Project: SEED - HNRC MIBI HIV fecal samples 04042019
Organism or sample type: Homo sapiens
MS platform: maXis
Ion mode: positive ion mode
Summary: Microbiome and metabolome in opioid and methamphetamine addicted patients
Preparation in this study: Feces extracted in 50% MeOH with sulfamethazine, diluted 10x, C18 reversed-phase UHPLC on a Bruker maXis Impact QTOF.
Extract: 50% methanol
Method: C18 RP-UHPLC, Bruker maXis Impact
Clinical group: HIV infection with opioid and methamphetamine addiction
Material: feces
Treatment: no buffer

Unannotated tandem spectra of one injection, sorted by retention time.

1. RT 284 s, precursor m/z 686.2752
+++ (over 50%): 686.275 | + (up to 10%): 684.266 683.765 683.266 638.245 597.239 596.243 556.211 530.233 266.104

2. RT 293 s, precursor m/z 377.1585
+++ (over 50%): 98.005 | ++ (10 to 50%): 300.137 268.168 250.158 229.063 203.084 172.042 155.026 154.031 | + (up to 10%): 117.069

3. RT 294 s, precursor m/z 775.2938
+++ (over 50%): 775.293 | ++ (10 to 50%): 702.260 701.256 573.216 | + (up to 10%): 745.284 704.257 703.258 586.246 574.217 225.065

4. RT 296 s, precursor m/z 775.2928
+++ (over 50%): 775.292 | ++ (10 to 50%): 702.257 701.254 573.213 | + (up to 10%): 745.280 717.248 703.252 586.248 574.221 408.196

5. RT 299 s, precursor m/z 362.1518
+++ (over 50%): 250.158 138.036 98.004 | ++ (10 to 50%): 268.167 251.160 199.053 181.041 156.046 120.079 117.069

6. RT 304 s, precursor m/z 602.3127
+++ (over 50%): 602.313 432.225 | ++ (10 to 50%): 433.229 | + (up to 10%): 600.292 450.200 434.230 415.199 214.015 193.079 113.057

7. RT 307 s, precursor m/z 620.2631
+++ (over 50%): 540.005 | ++ (10 to 50%): 558.015 541.006 477.987 475.995 455.986 415.971 413.975 393.968 228.030

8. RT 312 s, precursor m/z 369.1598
+++ (over 50%): 156.046 | ++ (10 to 50%): 250.157 213.067 187.089 98.005 | + (up to 10%): 284.140 268.167 158.043 157.049 126.036

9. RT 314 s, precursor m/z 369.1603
+++ (over 50%): 156.046 98.005 | ++ (10 to 50%): 250.158 213.067 187.089 157.049 | + (up to 10%): 284.141 158.043 126.036 99.008

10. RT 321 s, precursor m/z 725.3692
+++ (over 50%): 430.233 268.147 197.073 171.093 | ++ (10 to 50%): 431.234 311.173 296.141 269.150 250.157 140.052

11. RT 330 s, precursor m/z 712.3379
+++ (over 50%): 268.146 197.073 171.094 | ++ (10 to 50%): 418.204 417.202 296.141 269.148 266.129 250.158 140.052

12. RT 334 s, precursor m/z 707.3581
+++ (over 50%): 167.116 | ++ (10 to 50%): 296.141 282.178 268.147 254.186 197.073 195.111 184.144 171.093 157.132

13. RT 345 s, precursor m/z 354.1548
+++ (over 50%): 126.036 | ++ (10 to 50%): 250.157 183.058 157.078 98.005 | + (up to 10%): 254.131 184.059 127.038 120.079 117.069

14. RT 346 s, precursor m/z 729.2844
+++ (over 50%): 729.286 | ++ (10 to 50%): 574.220 573.213 | + (up to 10%): 685.301 575.211 529.226 458.200 268.146 199.074 181.084

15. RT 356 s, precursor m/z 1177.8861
+++ (over 50%): 357.278 | ++ (10 to 50%): 785.592 375.288 358.281 | + (up to 10%): 786.595 767.582 376.292 359.285 339.267

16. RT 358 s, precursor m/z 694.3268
+++ (over 50%): 268.147 197.073 171.094 | ++ (10 to 50%): 489.221 488.216 381.180 297.143 296.141 269.150 140.052

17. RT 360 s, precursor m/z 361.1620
+++ (over 50%): 140.051 | ++ (10 to 50%): 268.147 250.157 197.073 171.093 98.005 | + (up to 10%): 251.161 198.075 141.055 117.068

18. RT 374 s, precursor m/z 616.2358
+++ (over 50%): 616.234 | ++ (10 to 50%): 558.020 551.202 540.004 538.710 538.214 486.170 477.986 464.673 455.990

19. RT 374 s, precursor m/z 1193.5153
+++ (over 50%): 490.235 464.220 392.199 113.058 | ++ (10 to 50%): 620.261 508.211 491.238 465.224 418.215 393.202

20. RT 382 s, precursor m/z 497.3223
+++ (over 50%): 497.322 | ++ (10 to 50%): 333.239 | + (up to 10%): 495.333 495.298 334.244 205.157 179.070 165.086 133.096 93.070

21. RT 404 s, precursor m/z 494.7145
+++ (over 50%): 171.094 140.052 | ++ (10 to 50%): 268.147 197.072 141.055 98.005 | + (up to 10%): 269.149 250.159 198.077 142.047

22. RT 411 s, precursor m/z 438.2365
+++ (over 50%): 197.073 140.052 | ++ (10 to 50%): 433.262 415.251 397.242 268.145 171.094 | + (up to 10%): 250.158 165.088 141.054

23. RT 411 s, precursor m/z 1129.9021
+++ (over 50%): 359.293 | ++ (10 to 50%): 360.297 341.283 | + (up to 10%): 361.299 342.287 323.273 263.199 249.183 195.137 149.131

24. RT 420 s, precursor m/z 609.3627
+++ (over 50%): 609.362 | + (up to 10%): 345.240 189.127 80.947

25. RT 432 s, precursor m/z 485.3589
+++ (over 50%): 485.358 | + (up to 10%): 483.316 482.360 355.211 343.218 337.206 321.276 317.248 215.173 145.098

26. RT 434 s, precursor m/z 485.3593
+++ (over 50%): 485.357 | ++ (10 to 50%): 321.279 | + (up to 10%): 299.236 189.163 159.119 135.115 133.099 109.060 107.085 81.070

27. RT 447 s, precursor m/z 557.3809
+++ (over 50%): 557.380 413.267 | ++ (10 to 50%): 555.362 414.267 | + (up to 10%): 554.354 542.384 431.270 335.212 279.230 149.132

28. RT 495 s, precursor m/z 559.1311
+++ (over 50%): 559.131 | + (up to 10%): 557.409 357.066 356.066 355.070 285.008 281.169 281.052 225.056 223.066

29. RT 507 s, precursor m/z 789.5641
+++ (over 50%): 789.566 | ++ (10 to 50%): 787.548 | + (up to 10%): 772.546 771.558 433.294 415.277 398.271 397.272 395.254

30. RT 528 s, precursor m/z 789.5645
+++ (over 50%): 789.565 | + (up to 10%): 787.548 415.280 398.274 397.272

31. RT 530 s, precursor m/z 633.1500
+++ (over 50%): 633.149 | ++ (10 to 50%): 357.065 | + (up to 10%): 630.479 356.063 355.072 301.055 287.004 224.064 223.060 80.947

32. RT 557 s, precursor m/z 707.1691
+++ (over 50%): 707.169 | + (up to 10%): 705.449 431.086 357.065 355.064 342.769 299.069 242.848 223.063 184.887

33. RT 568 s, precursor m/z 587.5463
+++ (over 50%): 587.549 | + (up to 10%): 586.046 558.016 284.814 184.887 82.946

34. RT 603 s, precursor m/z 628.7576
+++ (over 50%): 628.759 | ++ (10 to 50%): 625.387 190.901 184.885 | + (up to 10%): 626.418 368.789 226.949

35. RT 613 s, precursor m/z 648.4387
+++ (over 50%): 648.441 | ++ (10 to 50%): 184.889 | + (up to 10%): 587.545 216.917 80.946

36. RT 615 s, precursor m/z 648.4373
+++ (over 50%): 648.441 | + (up to 10%): 645.514 216.921 184.887 90.976

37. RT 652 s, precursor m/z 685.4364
+++ (over 50%): 685.436 | + (up to 10%): 226.952 216.920

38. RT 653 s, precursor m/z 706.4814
+++ (over 50%): 706.482 | + (up to 10%): 663.456 607.383 552.342 551.333 495.264 336.925 226.950 216.922 133.991

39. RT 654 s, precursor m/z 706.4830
+++ (over 50%): 706.482 | + (up to 10%): 703.713 664.462 663.459 607.392 552.337 226.950 216.923 200.949 158.961

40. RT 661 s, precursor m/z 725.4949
+++ (over 50%): 725.497 685.436 | ++ (10 to 50%): 722.229 686.440 226.950 216.921 | + (up to 10%): 722.732 722.472 706.141 158.962

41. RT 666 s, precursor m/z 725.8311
+++ (over 50%): 725.831 | ++ (10 to 50%): 686.439 685.435 | + (up to 10%): 722.725 722.476 447.303 380.243 226.950 216.921 158.963

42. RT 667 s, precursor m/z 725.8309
+++ (over 50%): 725.830 | ++ (10 to 50%): 685.440 | + (up to 10%): 722.473 687.436 686.434 525.347 226.949 218.917 216.921 158.963

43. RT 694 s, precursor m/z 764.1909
+++ (over 50%): 764.191 | ++ (10 to 50%): 226.951 | + (up to 10%): 158.960

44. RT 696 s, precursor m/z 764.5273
+++ (over 50%): 764.528 | + (up to 10%): 762.495 226.949 158.963

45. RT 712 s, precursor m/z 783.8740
+++ (over 50%): 783.872 | ++ (10 to 50%): 226.952 | + (up to 10%): 90.976

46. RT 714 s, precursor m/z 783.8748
+++ (over 50%): 783.873 | + (up to 10%): 510.987 226.949 218.918
